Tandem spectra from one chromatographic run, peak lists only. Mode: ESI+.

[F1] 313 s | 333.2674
99.0587:51 109.0957:49 110.0957:41 112.0779:64 135.1138:46 153.1092:53 165.0856:51 190.1671:53 214.1518:46 215.0702:48 221.1038:51 230.1884:51 255.2063:100 256.2215:51 262.1230:49 273.2155:70 274.1044:53 274.2221:47 290.2500:75 291.2575:65 313.2557:55 331.2563:43

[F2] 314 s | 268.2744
98.0353:33 111.0730:39 114.0139:46 131.0684:35 134.9749:27 141.9293:29 177.0074:24 198.1923:41 221.0297:20 223.1294:20 228.9821:27 235.1728:36 238.2577:35 248.1217:20 250.2486:100 251.2286:25 258.1491:37 265.2089:37 266.1854:11

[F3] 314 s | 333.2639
91.0527:88 94.0663:66 105.0696:66 117.0729:100 123.0430:88 131.0889:62 150.9937:80 177.1690:80 199.1488:71 209.0509:84 213.1597:70 218.8662:75 253.1755:61 255.2087:73 256.1991:66 260.0230:82 271.1665:61 273.2178:98 286.1884:66 291.2472:96 306.9265:61 331.1841:73

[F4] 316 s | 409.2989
160.1371:91 169.9642:63 226.8936:61 232.0972:76 238.0041:80 263.0804:78 265.1082:72 279.2015:69 281.1436:82 307.2261:100 321.1414:82 353.1093:61 353.2551:56 355.2178:67 378.2535:57 381.2786:61 391.2326:87 400.1993:67 402.6955:87 407.2009:100 407.2344:82 407.3013:61

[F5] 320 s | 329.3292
105.0470:15 123.0759:12 125.0977:12 134.9423:12 139.1075:11 149.1382:14 155.1050:11 156.9794:11 171.1049:11 215.1893:10 236.1133:16 239.1474:12 240.1271:14 258.0942:13 268.2083:14 268.2615:100 269.2547:23 283.1692:16 286.2820:12 292.2630:11 301.1759:13 326.6713:15

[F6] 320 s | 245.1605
114.0902:86 130.8472:96 137.1382:80 142.0784:65 151.1378:55 152.9882:78 170.0938:82 171.0399:67 183.1493:88 184.0553:90 189.1745:80 190.1612:51 223.9353:10 225.1162:94 231.2034:100 240.0993:31 243.0905:90 243.1774:88

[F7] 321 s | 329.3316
104.9451:30 153.0941:21 160.0414:24 161.1207:17 182.9609:19 185.1506:19 207.1447:19 217.1235:25 220.2136:24 244.0784:24 245.0713:26 247.1162:18 250.1098:32 268.2603:100 268.2965:17 269.2696:37 269.3145:19 270.2755:26 270.9598:20 271.1304:24 273.1755:23 294.2774:19

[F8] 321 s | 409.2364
146.9903:47 156.0807:59 179.1078:47 230.2484:41 258.0561:74 290.1373:55 303.1306:42 303.2173:44 304.3029:46 324.0474:54 335.2010:45 348.7994:52 352.1674:54 353.1765:55 363.1686:42 366.1824:47 370.1920:51 371.2378:59 383.1773:65 391.6775:44 393.0139:47 407.2401:100

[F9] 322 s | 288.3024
91.0583:6 106.0863:10 109.0996:12 116.0951:6 131.8441:6 151.1501:6 161.0551:6 193.9979:6 213.1043:7 227.2024:16 230.9132:6 233.0957:6 240.2629:12 241.2697:6 252.2660:10 253.2385:6 253.2840:7 257.1074:7 269.2622:10 270.1185:6 270.2779:100 271.2806:13

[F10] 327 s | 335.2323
111.1148:48 135.0441:48 152.1083:49 153.0719:51 195.0971:46 197.1847:49 216.0866:51 221.0530:78 221.1152:39 236.9092:41 243.1000:46 275.1196:54 275.1757:43 277.1336:59 277.2191:49 302.2892:43 317.2267:34 320.8490:71 323.1202:39 329.0751:42 333.2072:100 333.2399:54

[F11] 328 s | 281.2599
108.0544:53 135.0441:49 171.1024:75 175.0769:79 184.2040:72 203.0204:51 211.1448:68 217.1939:91 219.2076:60 221.0797:82 223.0875:54 223.2005:82 225.0178:51 236.0859:72 238.9506:46 252.2640:51 261.1760:63 263.1601:67 263.2385:53 279.1516:100 279.1964:72 279.2347:26

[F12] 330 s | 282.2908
94.0468:33 100.0772:49 136.0496:56 136.0821:58 137.1311:42 141.1642:40 151.0472:63 168.0779:30 185.9149:31 205.1583:32 210.0011:42 221.2275:60 223.0071:49 239.8711:60 240.2288:37 246.0222:46 248.2435:47 252.2676:87 253.1401:52 253.2795:89 264.2617:100 265.2714:34

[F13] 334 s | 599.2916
117.0878:51 124.0803:46 174.9817:42 177.1096:49 210.1164:46 221.1136:53 233.2322:50 237.1510:57 247.0972:41 253.1401:42 263.0672:43 311.1266:100 322.1583:46 337.2710:83 338.2701:42 384.7133:58 397.2305:47 413.2790:42 440.7216:45 509.1648:41 581.3649:41 585.0463:42

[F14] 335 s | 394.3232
99.0446:37 110.0704:100 125.1000:51 137.0334:51 149.0143:53 156.0782:51 185.1370:56 198.2060:44 199.1935:44 271.1563:44 279.1848:48 291.1958:45 307.9554:40 311.1215:51 319.2183:40 328.1659:41 334.2032:37 339.1878:41 375.1980:44 376.3051:37 377.2129:39 377.3212:39

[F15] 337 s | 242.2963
114.0859:72 121.0968:61 130.9997:79 135.9358:100 195.0857:72 195.1719:56 197.0448:79 198.1554:72 210.9769:75 225.1788:72 226.2163:74 229.0447:88

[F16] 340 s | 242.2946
119.1621:11 128.9533:79 154.9712:100 171.1050:57 179.8596:94 187.1054:55 197.1064:83 198.2200:66 200.2003:87 201.1842:77 223.0904:98 240.2012:60 240.2659:62

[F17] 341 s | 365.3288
110.0579:67 115.0766:85 131.0021:81 170.0601:77 201.1334:81 246.1160:83 249.1378:87 265.9934:71 282.2992:63 283.2329:100 285.1385:65 309.2000:71 319.0939:90 321.2376:69 322.1549:67 323.2024:62 325.0440:63 325.1432:81 330.2493:69 332.2741:73 348.2456:88 355.1914:98

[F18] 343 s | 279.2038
109.1018:88 115.0021:67 149.1360:77 181.1299:70 185.1075:53 218.1925:86 220.0839:100 222.1139:82 240.0813:91 241.1958:56 243.2027:19 245.1308:70 277.1770:58 277.2234:96

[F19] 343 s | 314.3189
95.0882:22 99.1181:19 109.1018:25 122.1066:20 123.1137:14 126.0993:21 134.9934:19 149.0594:28 173.0293:14 191.1755:15 193.1923:21 203.0576:24 218.1102:21 225.1853:15 249.7388:16 266.2818:19 268.2739:22 296.2956:100 297.2913:58 299.2007:16 311.0966:22 312.2685:17

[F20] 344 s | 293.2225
95.0533:13 102.0943:16 108.0856:11 112.1093:12 114.9551:13 140.1260:12 142.1218:18 151.1143:46 160.1338:100 161.1340:14 198.0943:12 217.0124:10 220.1873:10 220.2345:12 227.0648:11 229.2020:12 231.2130:11 257.1939:12 266.2796:12 273.2167:22 278.2848:13 279.0656:13

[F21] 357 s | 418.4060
102.0921:47 117.9550:39 176.1210:49 199.1511:71 206.0885:48 219.7941:52 243.0438:64 253.2033:46 263.0315:41 268.1559:40 273.1850:48 312.3273:100 313.3287:52 317.1413:39 317.7050:51 325.1405:46 335.0948:50 340.6515:69 369.1812:50 381.2003:49 400.3859:52 416.2735:66

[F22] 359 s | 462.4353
110.9743:81 132.0635:98 135.0580:94 147.1230:94 169.9823:81 221.1388:83 241.1243:90 258.1135:85 299.2415:98 317.2090:92 352.2122:90 356.3674:94 373.2384:100 382.1455:96 391.0475:98 391.2049:96 392.2881:83 399.2730:96 401.2669:81 424.3735:85 427.2975:90 443.3161:94

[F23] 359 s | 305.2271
109.1038:91 135.0002:70 145.0999:92 145.1191:42 159.1187:68 164.9552:85 203.1026:55 248.1402:70 263.1190:68 267.2315:66 272.8795:66 277.2429:74 284.1581:100 287.1919:91 297.0869:68 303.2172:74

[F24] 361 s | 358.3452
109.0644:33 128.0781:26 179.1425:27 207.1674:26 237.1453:30 246.0819:26 256.2340:31 257.1746:24 264.2277:26 267.2643:30 269.2475:100 294.2162:24 296.2984:39 297.2961:45 301.6738:36 303.2954:26 311.0192:22 313.2272:25 315.1770:26 337.9871:23 339.3421:25 356.1505:29

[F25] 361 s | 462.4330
102.0641:66 127.0711:65 137.0941:84 161.0627:69 199.1234:89 243.1747:100 268.3064:71 293.2032:68 312.3177:65 320.1545:76 323.0132:66 341.2254:68 343.2393:77 354.2323:68 375.1945:84 388.1293:66 433.2466:87 443.1741:68 443.2495:73 447.2809:65 460.2316:74 460.3086:69

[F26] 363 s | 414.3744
95.0804:19 143.9946:23 213.1654:26 223.2036:19 251.2348:19 285.2463:23 295.2562:100 296.1309:29 296.2661:32 296.2953:24 297.2587:23 298.2653:24 319.2684:19 323.1634:21 355.1542:21 371.2306:19 373.2157:23 376.1202:19 395.3374:24 397.2113:25 397.2985:22 412.2691:28

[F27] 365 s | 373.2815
93.1133:42 132.9939:52 164.1437:45 173.1026:45 268.2545:41 269.2561:35 282.2784:100 310.3039:49 313.1218:37 314.0346:51 326.2981:35 329.2020:36 330.9230:42 335.1578:75 336.3137:40 351.1342:34 353.2968:40 371.2701:52 371.3038:48 371.3404:90 371.3540:49 371.3647:52

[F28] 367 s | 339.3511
112.1009:52 113.0194:54 125.0889:75 128.9014:66 130.8952:56 145.0041:66 159.0510:100 197.1624:98 239.0338:54 239.2061:59 241.0874:74 263.0966:70 266.2825:56 274.1699:85 295.3078:62 296.2884:72 299.1584:93 318.2308:85 320.3075:61 336.7624:93 337.1053:100 337.2263:57

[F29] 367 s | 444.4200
190.0434:53 236.9982:67 269.9911:47 283.0389:48 283.2544:75 284.2539:41 294.3253:100 302.0625:73 340.2372:55 346.1508:63 361.1766:55 365.1360:60 365.2272:60 367.1237:49 368.1884:58 379.1909:45 384.3314:60 384.3704:45 409.1688:70 412.7538:51 429.1886:60 442.3661:64

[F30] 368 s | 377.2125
114.9123:5 129.0325:5 153.9992:6 159.0836:5 167.1119:6 183.1468:8 196.2107:5 250.1067:5 294.2365:5 297.2383:100 298.0346:5 298.2409:34 308.0325:4 315.1814:5 317.2624:6 333.1407:5 334.1488:14 335.1464:7 339.1404:5 341.2547:5 351.1860:4 375.2567:12

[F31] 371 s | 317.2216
118.9799:28 165.8666:20 168.0833:15 175.1483:16 191.1772:27 209.1926:21 216.1279:18 221.0977:23 223.9983:19 245.0715:21 251.1939:17 253.1090:23 271.1304:27 279.2350:25 283.2166:21 297.0358:20 302.3726:18 306.0902:12 306.9718:18 315.2244:100 315.3124:23 315.3477:14

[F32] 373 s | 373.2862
105.0287:59 121.0948:56 135.1136:58 149.1359:56 165.1240:48 169.1221:49 204.1109:61 217.8309:46 239.1415:62 243.1994:53 276.2565:46 283.2867:51 297.2363:52 310.3168:45 313.1743:58 319.2683:47 333.1383:59 353.2702:47 355.2855:46 371.1580:95 371.2650:90 371.3297:100

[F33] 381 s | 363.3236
106.0324:100 108.8772:56 121.1012:54 125.0954:58 140.0668:73 151.1084:83 205.1212:67 210.9972:67 235.2150:69 245.0212:48 257.2444:90 268.2343:62 317.1875:83 325.1802:75 325.3596:98 345.2363:58 348.2937:40 361.2253:96

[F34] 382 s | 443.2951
119.0534:11 169.1969:15 177.1129:11 217.1262:14 227.1212:10 227.1988:16 251.0609:11 296.1441:11 363.1583:13 363.3073:100 363.3806:12 364.3133:46 365.3218:11 381.1483:12 381.2743:10 406.1610:10 411.2707:11 423.3161:12 424.3445:10 425.2838:15 437.2566:12 441.1395:12

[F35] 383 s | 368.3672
142.9383:18 181.9660:18 218.1067:19 225.0743:20 227.0762:23 246.2188:18 249.0279:18 268.2565:18 285.1651:17 286.8817:23 296.1064:18 325.3344:18 326.3151:18 327.1920:100 328.1987:22 329.2010:20 337.2331:24 337.9242:18 340.1962:16 348.8361:23 366.1232:18 366.1450:32

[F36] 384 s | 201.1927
141.9314:50 153.8460:56 161.0903:26 170.0730:70 189.0130:83 194.1031:100

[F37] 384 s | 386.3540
99.0109:17 102.0932:26 113.0743:21 114.0520:18 131.0796:19 195.1387:19 203.1026:17 244.0472:20 270.3310:20 271.1740:39 272.1074:18 282.2794:30 283.2672:41 284.2808:24 300.9618:23 314.1432:20 324.9578:22 326.2994:17 343.3320:54 345.3363:17 384.3450:100 384.4188:18

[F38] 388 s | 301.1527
105.0370:34 143.1053:88 211.0498:38 228.0645:81 231.1344:33 233.1720:100 258.2483:76 265.2469:95 270.9307:9 280.3170:83 281.0539:64 281.2307:76 291.2337:74 299.3523:71

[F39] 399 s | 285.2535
97.1093:41 98.9754:42 103.0718:50 109.1038:100 111.1148:35 122.0779:35 127.1428:34 152.9883:47 157.0120:46 163.1480:34 190.8398:37 192.1783:22 209.1140:38 209.1945:38 210.8905:22 222.1344:38 242.8085:42 243.1497:50 247.2347:39 251.8059:43 265.2540:30 283.2563:68

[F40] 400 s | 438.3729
132.1482:80 133.0869:64 135.0095:83 177.1608:51 199.0952:52 209.1890:48 217.1001:53 247.2069:61 266.1526:53 285.1722:53 291.2270:53 302.1335:49 309.1966:52 309.2763:100 323.6929:75 331.2303:54 346.2062:54 352.2048:52 355.2854:63 419.2359:49 419.3297:59 436.2613:51

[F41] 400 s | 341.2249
123.0407:78 133.1016:98 145.0137:56 173.0275:100 173.0500:29 225.2239:66 241.0132:44 255.2313:63 263.8783:58 268.1498:46 272.2586:27 282.2659:53 282.9919:90 284.8698:44 293.2065:53 307.2540:66 321.2698:58 322.2051:92 323.2526:49 339.2430:53 339.3383:75

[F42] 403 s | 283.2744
107.0454:60 121.1037:52 125.0935:51 125.1313:100 142.0740:42 153.1338:58 191.1701:43 199.1994:57 209.1085:44 209.1977:42 214.8367:70 233.1963:49 240.1646:38 246.2289:49 247.2417:53 252.9350:56 265.1345:53 265.2479:64 278.7033:52 278.8562:39 281.1540:48 281.1974:27

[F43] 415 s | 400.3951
111.0858:7 121.1026:7 167.8542:5 199.0735:5 235.2558:6 261.0612:6 277.2175:7 290.9729:7 309.2747:5 311.2948:100 312.2960:24 312.8162:5 313.2890:7 339.2648:73 340.2705:28 340.3080:6 343.2514:5 360.8261:5 373.3745:5 382.0498:5 398.2885:5 398.3596:5

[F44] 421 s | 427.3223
142.1879:70 151.1063:72 241.9165:66 245.2181:86 255.1710:72 279.7109:90 290.1953:63 311.2905:100 312.7592:65 313.2451:77 320.7283:65 329.1731:70 349.1270:70 380.2578:79 382.2162:70 385.2063:68 389.1811:63 393.3065:80 420.2681:68 420.3007:68 424.7720:86 425.2967:92

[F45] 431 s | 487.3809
102.0639:28 124.0780:37 133.0868:80 136.0635:30 144.0745:34 146.0906:61 146.9564:34 184.7931:28 187.1433:32 251.1334:32 260.1508:28 270.2359:28 283.2648:49 313.3006:33 323.7247:31 347.3106:100 391.3541:28 398.2305:32 419.7938:33 469.3307:36 485.1112:50 485.7694:35

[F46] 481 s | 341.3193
87.0507:10 111.1148:26 125.0888:36 138.8378:35 138.9035:7 150.8419:32 177.8714:39 186.0670:15 188.0130:52 213.1652:36 218.1658:36 267.2901:50 273.1393:35 285.2749:45 286.2856:20 307.7041:33 313.2093:33 315.9166:32 318.7883:16 339.2538:34 339.2826:100 339.3345:42

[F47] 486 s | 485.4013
115.8701:34 132.9433:33 134.1069:41 135.0003:33 155.1027:38 173.0763:32 203.0910:39 221.1242:41 223.0639:44 227.1186:32 250.2516:34 307.1739:36 335.7115:38 341.7256:39 397.3338:51 415.1915:38 423.7632:32 439.1445:42 445.2923:33 449.5144:36 483.3215:75 483.3700:100

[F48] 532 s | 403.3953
89.0605:13 110.0960:16 111.8528:16 133.0868:34 134.0866:20 134.9985:16 141.1625:15 148.8377:19 149.0174:16 151.0968:100 187.9565:13 253.2840:15 270.9780:19 284.2600:17 318.1894:17 339.1527:17 341.2046:20 343.2294:14 345.0754:18 349.1019:15 366.4124:14 385.3636:15

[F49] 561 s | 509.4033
117.1271:79 135.0456:54 214.8948:49 271.0785:51 271.8098:72 283.1689:72 315.1125:57 321.0765:53 323.3310:51 345.3106:50 345.3956:51 358.1706:51 370.3304:62 374.0746:50 375.0531:51 375.1186:67 398.3360:54 403.4652:100 441.3920:51 465.5247:53 479.5304:57 507.4557:54

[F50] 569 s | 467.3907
135.0073:78 151.8239:78 157.9487:87 221.9716:67 265.9662:73 277.0280:78 285.3138:63 297.8837:78 299.7414:67 315.0051:68 325.2850:65 389.0083:77 401.8139:100 417.0023:65 418.8169:70 421.9997:68 427.3353:65 430.8848:67 446.0279:90 464.3741:65 465.2437:97 465.4414:65

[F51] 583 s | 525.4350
243.0999:48 249.1882:52 270.9760:44 278.2112:55 280.8298:36 328.8042:38 387.2392:37 389.2391:40 393.3257:39 415.2558:39 441.3780:39 443.3871:49 452.3710:37 515.8644:42 522.0132:83 522.3558:100 522.5975:45 522.7078:41 522.8489:37 523.3665:82 523.5977:43 523.8782:97

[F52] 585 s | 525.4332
162.9096:64 233.8779:45 270.9966:68 314.9985:49 389.1816:50 389.2915:77 398.6811:61 440.9448:49 451.3875:43 451.4204:62 453.3845:50 479.3929:43 522.0046:47 522.2275:100 522.3605:75 522.6069:55 522.6893:78 522.9508:47 523.0282:64 523.3718:53 523.5936:49 523.8660:43

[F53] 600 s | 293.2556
99.1045:13 140.0958:8 142.1194:11 157.0875:9 158.9610:10 160.1334:100 161.1350:16 162.1360:11 226.9455:7 227.9570:8 247.9909:5 273.2030:6

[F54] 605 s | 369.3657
76.9544:41 110.8800:56 121.1035:43 123.1135:53 133.1016:57 135.1182:46 147.1176:42 179.1797:49 184.8826:56 190.1723:53 193.1894:41 197.9652:42 221.2183:48 231.2037:46 233.2277:41 236.9859:41 243.2010:43 244.2153:43 247.2414:100 251.1401:40 259.2339:54 367.1506:45

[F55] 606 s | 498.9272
178.9081:20 184.8881:19 225.0060:29 226.9502:100 227.9531:30 228.9788:26 229.9556:28 262.9578:18 294.9402:19 296.9876:24 299.0111:18 333.1928:26 337.2446:17 362.9201:43 430.9183:47 455.3814:23 459.1178:23 463.7648:20 495.8800:30 496.8022:25 497.2402:19 497.3853:21

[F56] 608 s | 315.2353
103.0319:7 116.1066:1 122.1051:8 134.8857:5 147.1388:4 159.9699:5 210.0441:5 218.2301:5 230.2632:2 248.0619:5 263.9851:5 289.8667:7 301.7988:5 303.0690:5 311.3288:4 313.2163:11 315.2322:100

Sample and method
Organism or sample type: Homo sapiens
Acquired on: maXis
Preparation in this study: Moist swabs (50% ethanol), extracted in ethanol-water (1:1); reverse-phase C18 LC, ESI positive, Bruker maXis Impact MS/MS.
Extract: ethanol-water (1:1)
Clinical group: healthy
Material: skin swab
Method: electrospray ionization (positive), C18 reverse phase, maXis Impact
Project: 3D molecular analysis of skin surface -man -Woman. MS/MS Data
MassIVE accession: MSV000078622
